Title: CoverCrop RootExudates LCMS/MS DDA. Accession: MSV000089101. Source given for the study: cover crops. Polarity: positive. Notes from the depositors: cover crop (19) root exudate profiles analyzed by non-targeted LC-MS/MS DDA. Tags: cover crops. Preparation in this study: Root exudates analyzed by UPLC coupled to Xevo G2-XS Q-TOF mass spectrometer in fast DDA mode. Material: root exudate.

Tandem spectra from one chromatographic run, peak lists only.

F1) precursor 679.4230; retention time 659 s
strong (>30%): 133.0916 224.2409 239.1509 311.2552 403.0969 444.2569 485.8261 518.4544 525.3501 558.1132 600.4531 639.0173
medium (5-30%): 79.0568 130.0952 138.0996 147.0622 306.7026 359.0465 374.2033 576.2729 581.6269 583.4276 600.4788 614.3059 631.4206 661.4902 662.3731 666.5894

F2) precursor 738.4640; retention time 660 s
strong (>30%): 738.4731
medium (5-30%): 141.0964 442.9018
weak (<5%): 286.1299 365.2092 385.1682 416.2158 437.3379 448.1840 461.9860 508.1214 524.3325 534.5295 560.4572 568.3464 599.3419 610.2671 636.3054 640.4432 679.9337 693.4457 696.9013 697.2896 698.8893 712.8605

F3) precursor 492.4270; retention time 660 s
strong (>30%): 117.0783 130.0482 177.1121 217.1922 265.1112 371.2721 451.2049 461.3094
medium (5-30%): 119.0857 126.0937 131.9567 137.0629 146.0290 149.0222 188.0687 213.1333 265.0447 268.2144 285.2364 319.2179 347.6819 355.2938 372.1270 381.1229 395.1093 401.2245 403.3894 407.2584 419.2512 424.2430 435.2519 450.3400 451.2699 456.4121 474.3775 475.2552

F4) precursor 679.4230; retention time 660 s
strong (>30%): 100.1081 114.9452 117.0979 177.1161 219.0395 301.2685 317.1340 333.9503 399.2884 403.1036 409.1862 417.2288 420.3705 454.3295 486.1875 500.4304 531.4096 539.4261 559.0140 583.4485 583.4802 595.3441 595.5927 601.4922 609.3107 619.2524 625.9628 636.3818 643.3854 647.1884 661.3887 663.3862

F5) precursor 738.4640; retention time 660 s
strong (>30%): 324.2175 351.1575 407.1656 451.8732 482.2711 521.2945 547.2552 556.6419 560.6526 575.1237 650.4236 700.2343 709.1792 719.3005 727.7433
medium (5-30%): 90.0531 100.1152 127.0969 257.2230 292.2272 497.1458 559.3511 579.3842 628.4968 656.1738

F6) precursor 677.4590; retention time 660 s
strong (>30%): 133.0828 155.0687 212.2172 293.2485 317.1840 351.1295 369.3636 371.1237 399.2047 399.2462 473.2561 552.3893 578.9281 579.5092 583.3479 618.4548 621.2305 637.2227 661.2078
medium (5-30%): 101.1020 121.0388 159.1397 216.1593 282.0871 397.1035 541.4703 545.5779 569.2814 620.4377 657.3979 661.2609 661.3452 670.7585 673.2961

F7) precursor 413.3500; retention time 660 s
strong (>30%): 77.0458 131.0798 151.0860 161.1341 176.1606 290.8310 297.0432 316.1841 356.1610 357.1681 367.2329 368.2289 395.2253 395.2721 395.3719
medium (5-30%): 67.0536 97.1024 131.0897 133.1021 135.0817 165.1581 173.1346 175.1546 189.0554 189.1689 212.1475 213.0629 225.0258 256.1799 267.0084 288.1487 313.1328 385.1570 387.2607 396.2562 396.3575

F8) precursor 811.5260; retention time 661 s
strong (>30%): 811.5229
weak (<5%): 89.0637 145.1205 173.1421 388.2770 414.1186 425.3660 429.2583 429.2721 455.3317 482.1938 497.4335 550.0248 602.2864 606.3201 640.6588 642.2924 652.0855 711.4492 725.1614 740.1191 758.5399 794.5392 799.9184 800.8079 802.9942

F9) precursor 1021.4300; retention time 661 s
strong (>30%): 257.1483 422.2210 458.2301 471.1754 482.2087 562.3697 603.0853 722.6188 738.3223 747.9977 767.5551 812.6626 815.7812 819.4331 829.0129 851.0602 856.9979 884.8099 888.4775 889.4200 926.3689 936.8389 940.3516 946.7610 963.0296 979.0671 981.3666 996.3472 998.4800 1004.7420 1005.7417

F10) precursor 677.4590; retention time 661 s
strong (>30%): 677.4650
medium (5-30%): 101.0588 133.0935 136.0672 250.1745 287.1582 300.2970 333.1478 402.2251 437.9198 443.2405 460.1891 465.9487 476.2869 514.8512 528.3863 573.7424 574.3955 591.4041 596.2776 606.2811 621.2433 646.4732 658.0640 658.6129 662.6665 666.4340 669.3963 673.7709

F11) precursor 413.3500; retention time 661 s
strong (>30%): 205.1193 356.1551 356.1712 357.1605 357.1721 367.2334 368.2339 395.2290
medium (5-30%): 81.0740 88.0416 97.1009 137.0304 149.0226 157.1017 178.0969 181.0828 187.0867 190.0622 213.0920 224.1278 235.1164 269.2266 280.1541 297.0392 325.1673 338.0732 339.1600 352.1984 355.0948 355.1457 358.1812 377.3245 385.3087 396.2265 396.2748 396.2895

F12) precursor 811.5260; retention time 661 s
strong (>30%): 811.5274
medium (5-30%): 767.5958
weak (<5%): 189.1155 213.1439 215.0642 295.2263 339.2182 368.2239 385.1838 416.2545 427.2801 466.7264 471.2781 472.2365 540.3536 549.3216 550.4541 624.6350 633.7144 641.5130 655.9550 656.3621 711.1177 712.5367 721.8160 741.8428 773.5096 787.4158 793.3946 794.4743 795.8586 804.3618
